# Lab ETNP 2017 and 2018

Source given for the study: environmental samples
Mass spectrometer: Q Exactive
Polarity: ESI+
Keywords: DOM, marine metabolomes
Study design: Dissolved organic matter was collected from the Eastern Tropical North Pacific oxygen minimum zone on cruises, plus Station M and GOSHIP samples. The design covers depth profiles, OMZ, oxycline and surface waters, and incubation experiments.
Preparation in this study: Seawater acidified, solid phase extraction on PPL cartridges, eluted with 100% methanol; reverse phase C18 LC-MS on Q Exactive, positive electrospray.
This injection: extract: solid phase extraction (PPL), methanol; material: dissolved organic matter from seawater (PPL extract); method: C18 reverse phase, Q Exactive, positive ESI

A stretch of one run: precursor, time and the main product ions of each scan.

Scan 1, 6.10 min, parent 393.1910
peak_mz	157.1013	255.1380	315.1588	329.1412	329.1795	347.1478	357.1704	375.1431	375.1812	393.1930
Relative intensity	51.3	55.0	52.1	65.9	56.2	53.0	56.9	60.2	91.0	100.0

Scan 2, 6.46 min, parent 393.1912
peak_mz	93.0698	121.0648	173.0958	255.1381	297.1478	315.1585	329.1744	357.1541	375.1832	393.1960
Relative intensity	42.3	100.0	44.8	45.1	41.2	46.3	57.9	99.3	64.4	93.3

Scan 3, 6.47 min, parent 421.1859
peak_mz	93.0701	107.0855	109.0648	119.0856	161.0961	339.1580	343.1542	357.1696	403.1721	421.1902
Relative intensity	46.1	52.7	50.3	48.3	48.1	47.9	54.8	63.2	80.9	100.0

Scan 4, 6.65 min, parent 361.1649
peak_mz	107.0856	157.1013	255.1376	269.1537	283.1090	283.1336	297.1486	315.1590	343.1544	361.1670
Relative intensity	26.3	27.1	31.2	30.6	30.0	28.6	43.4	48.5	57.2	100.0

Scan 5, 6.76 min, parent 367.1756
peak_mz	229.1227	243.1382	285.1483	289.1431	303.1582	331.1533	332.1568	349.1646	350.1675	367.1706
Relative intensity	68.2	76.7	72.8	97.9	70.8	75.9	69.2	100.0	77.7	71.7

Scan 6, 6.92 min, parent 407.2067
peak_mz	107.0855	109.0648	119.0853	171.1172	283.1688	329.1751	371.1872	389.1497	389.2031	407.2091
Relative intensity	51.5	64.3	47.5	48.9	48.4	47.5	47.6	59.1	68.0	100.0

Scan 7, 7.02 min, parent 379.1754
peak_mz	107.0853	157.1010	173.0961	255.1379	269.1532	301.1430	315.1582	333.1698	361.1647	379.1727
Relative intensity	40.3	40.3	46.2	46.0	39.8	51.1	53.6	42.1	77.8	100.0

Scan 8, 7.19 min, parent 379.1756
peak_mz	157.1011	173.0960	255.1367	269.1534	301.1431	315.1582	319.1543	343.1533	361.1628	379.1708
Relative intensity	36.9	37.3	45.7	37.1	48.7	47.5	57.2	37.1	48.0	100.0

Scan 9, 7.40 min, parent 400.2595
peak_mz	259.1332	287.1626	305.1369	323.1470	333.1312	347.1841	351.1414	365.1574	365.1950	400.2574
Relative intensity	17.2	20.1	23.4	16.9	17.3	22.2	17.9	32.9	26.2	100.0

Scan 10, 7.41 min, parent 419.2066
peak_mz	93.0700	95.0854	107.0854	109.0648	145.1012	149.0960	171.1172	187.1119	401.1935	419.2097
Relative intensity	31.5	31.2	41.4	75.4	30.4	52.5	30.9	30.8	34.6	100.0

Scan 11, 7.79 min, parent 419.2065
peak_mz	81.0701	93.0700	95.0857	109.1013	145.1012	157.1012	233.1540	355.1901	401.1915	419.2108
Relative intensity	28.9	33.3	30.4	33.8	29.8	34.8	38.3	29.3	30.4	100.0

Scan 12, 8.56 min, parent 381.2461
peak_mz	81.0701	93.0698	95.0855	105.0698	107.0857	119.0855	121.1011	123.0802	133.1012	381.2470
Relative intensity	20.4	31.9	20.4	22.1	18.2	21.1	19.8	18.5	19.4	100.0

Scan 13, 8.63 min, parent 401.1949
peak_mz	93.0697	105.0697	107.0854	109.1013	119.0852	121.1009	145.1009	383.1825	383.2212	401.1927
Relative intensity	7.1	7.4	9.7	8.8	9.7	7.4	7.5	8.3	10.5	100.0

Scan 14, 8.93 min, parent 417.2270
peak_mz	85.0649	93.0701	95.0855	107.0855	109.1013	119.0854	121.1013	133.1012	145.1014	171.1171
Relative intensity	100.0	73.5	70.9	97.3	69.6	79.8	74.4	69.8	88.5	71.5

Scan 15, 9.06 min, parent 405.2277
peak_mz	81.0699	95.0855	107.0856	119.0855	121.1012	133.1010	135.0803	145.1013	157.1012	405.2328
Relative intensity	25.7	28.8	28.2	25.8	27.6	28.3	27.0	29.0	25.1	100.0

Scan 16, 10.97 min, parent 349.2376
peak_mz	81.0701	95.0856	105.0701	109.1012	119.0855	193.1225	209.1173	233.1536	317.2115	349.2393
Relative intensity	14.8	16.5	16.0	14.9	16.3	16.3	68.6	62.3	31.4	100.0

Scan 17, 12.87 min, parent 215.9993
peak_mz	87.9770	134.0713	173.9886	174.1024	175.0981	176.1059
Relative intensity	100.0	3.0	62.3	4.2	3.2	4.1
